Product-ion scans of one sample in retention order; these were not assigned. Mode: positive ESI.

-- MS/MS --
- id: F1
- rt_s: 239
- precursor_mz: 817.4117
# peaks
[815.463,199]
[815.360,159]
[814.398,150]
[617.312,300]
[616.306,511]
[599.277,161]
[598.304,256]
[572.294,133]
[518.254,163]
[517.245,675]
[500.222,161]
[499.231,237]
[489.247,225]
[472.256,154]
[471.261,191]
[470.260,1000]
[428.247,127]
[404.156,239]
[389.246,124]
[301.178,164]
[244.163,365]
[120.083,139]

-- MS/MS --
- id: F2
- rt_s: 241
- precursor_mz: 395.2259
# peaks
[332.159,233]
[318.176,206]
[314.155,322]
[280.174,121]
[270.185,119]
[257.128,128]
[245.131,174]
[233.158,106]
[217.136,167]
[202.122,105]
[201.125,163]
[185.168,120]
[185.091,371]
[175.111,115]
[171.123,148]
[167.081,430]
[157.095,140]
[147.114,104]
[143.120,516]
[120.085,1000]
[107.053,112]
[86.100,269]

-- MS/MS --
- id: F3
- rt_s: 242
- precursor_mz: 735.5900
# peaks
[733.389,203]
[732.389,113]
[518.270,137]
[406.231,120]
[315.165,107]
[303.169,112]
[245.116,108]
[244.095,196]
[241.150,121]
[216.146,119]
[213.159,148]
[201.123,371]
[187.145,141]
[173.130,1000]
[171.112,147]
[166.086,154]
[159.093,486]
[157.138,136]
[149.066,126]
[147.079,122]
[120.086,140]
[104.052,114]

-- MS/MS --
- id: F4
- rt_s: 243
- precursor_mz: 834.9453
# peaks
[834.951,1000]
[832.461,146]
[831.404,150]
[742.373,218]
[741.380,223]
[700.382,137]
[671.345,141]
[670.340,427]
[645.268,137]
[542.287,262]
[529.346,521]
[505.265,158]
[489.310,412]
[472.327,193]
[471.243,255]
[429.202,202]
[401.287,384]
[353.100,273]
[288.201,227]
[229.160,154]
[215.145,139]
[186.092,140]

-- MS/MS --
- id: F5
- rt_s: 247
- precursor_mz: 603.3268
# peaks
[460.186,68]
[357.244,89]
[342.202,94]
[302.111,75]
[277.158,87]
[272.171,78]
[263.140,104]
[245.168,103]
[244.167,411]
[229.156,352]
[229.118,123]
[228.179,68]
[227.178,476]
[215.140,88]
[201.123,112]
[200.182,75]
[199.180,1000]
[183.154,72]
[173.128,136]
[136.076,183]
[120.085,142]
[86.100,258]

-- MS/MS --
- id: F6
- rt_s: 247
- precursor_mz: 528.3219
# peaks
[487.318,209]
[440.304,171]
[357.177,159]
[327.200,351]
[303.153,175]
[263.138,227]
[245.091,182]
[244.092,1000]
[241.157,195]
[227.064,384]
[226.081,283]
[213.124,180]
[201.127,202]
[187.106,161]
[183.150,152]
[175.119,158]
[147.115,162]
[133.063,372]
[129.069,180]
[120.087,322]
[110.074,163]
[86.101,413]

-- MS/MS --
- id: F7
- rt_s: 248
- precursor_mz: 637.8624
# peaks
[588.383,41]
[489.306,59]
[425.310,170]
[397.310,45]
[376.223,57]
[362.206,61]
[344.183,56]
[327.243,100]
[326.242,577]
[312.222,64]
[302.148,62]
[263.136,58]
[235.141,55]
[228.180,158]
[227.176,1000]
[213.159,56]
[200.185,62]
[199.181,550]
[199.144,177]
[171.151,104]
[136.079,100]
[86.100,75]

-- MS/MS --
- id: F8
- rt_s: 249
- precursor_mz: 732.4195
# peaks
[562.329,225]
[472.203,139]
[416.250,192]
[415.254,1000]
[318.180,310]
[314.150,166]
[299.177,200]
[298.176,317]
[280.162,324]
[270.178,225]
[231.171,209]
[201.123,268]
[187.145,180]
[186.098,151]
[185.092,457]
[173.131,156]
[171.116,215]
[167.081,232]
[147.115,239]
[136.078,270]
[120.086,351]
[86.101,299]

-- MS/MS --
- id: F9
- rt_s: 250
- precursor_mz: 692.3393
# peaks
[692.332,115]
[617.397,94]
[537.793,94]
[504.318,142]
[501.216,136]
[450.186,98]
[436.193,131]
[373.278,262]
[343.152,104]
[330.164,93]
[274.118,98]
[263.140,104]
[260.196,380]
[243.135,194]
[235.117,213]
[215.139,153]
[187.144,225]
[187.092,117]
[159.094,773]
[147.116,322]
[130.068,1000]
[86.105,179]

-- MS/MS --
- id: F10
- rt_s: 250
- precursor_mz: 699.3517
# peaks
[697.314,214]
[667.354,341]
[666.356,1000]
[619.264,188]
[603.300,181]
[601.257,362]
[579.322,279]
[472.206,258]
[454.189,588]
[416.262,335]
[385.168,204]
[357.177,221]
[339.170,352]
[298.138,217]
[243.134,690]
[215.141,904]
[201.123,356]
[200.102,303]
[175.123,284]
[173.127,285]
[147.116,177]
[120.084,217]

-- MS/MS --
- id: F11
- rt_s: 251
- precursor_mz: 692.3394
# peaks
[617.402,130]
[512.220,115]
[504.324,162]
[458.190,120]
[436.192,148]
[373.282,315]
[356.219,111]
[345.106,155]
[274.118,124]
[260.195,199]
[235.119,142]
[229.118,120]
[227.175,115]
[215.140,161]
[201.124,117]
[187.143,143]
[187.086,152]
[159.094,998]
[147.116,325]
[130.069,1000]
[110.076,144]
[86.102,246]

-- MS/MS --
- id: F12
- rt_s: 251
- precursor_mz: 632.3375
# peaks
[630.312,93]
[565.298,103]
[518.769,148]
[466.224,164]
[407.176,127]
[359.172,137]
[351.202,192]
[263.140,93]
[247.118,101]
[229.146,120]
[228.134,1000]
[212.102,211]
[211.108,314]
[204.132,100]
[201.122,182]
[200.139,145]
[189.124,118]
[187.146,169]
[183.114,345]
[181.102,91]
[173.130,167]
[86.100,106]

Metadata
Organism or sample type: Mus musculus
Instrument: maXis 4G
Preparation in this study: Samples extracted with methanol-water (7:3) with sulfadimethoxine internal standard; reverse phase C18 LC-MS on a maXis qTOF, positive electrospray.
Run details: material: caecum; treatment: PLT bile acid gavage; extract: methanol-water (7:3)
Project: Bile acids gavage experiment
MassIVE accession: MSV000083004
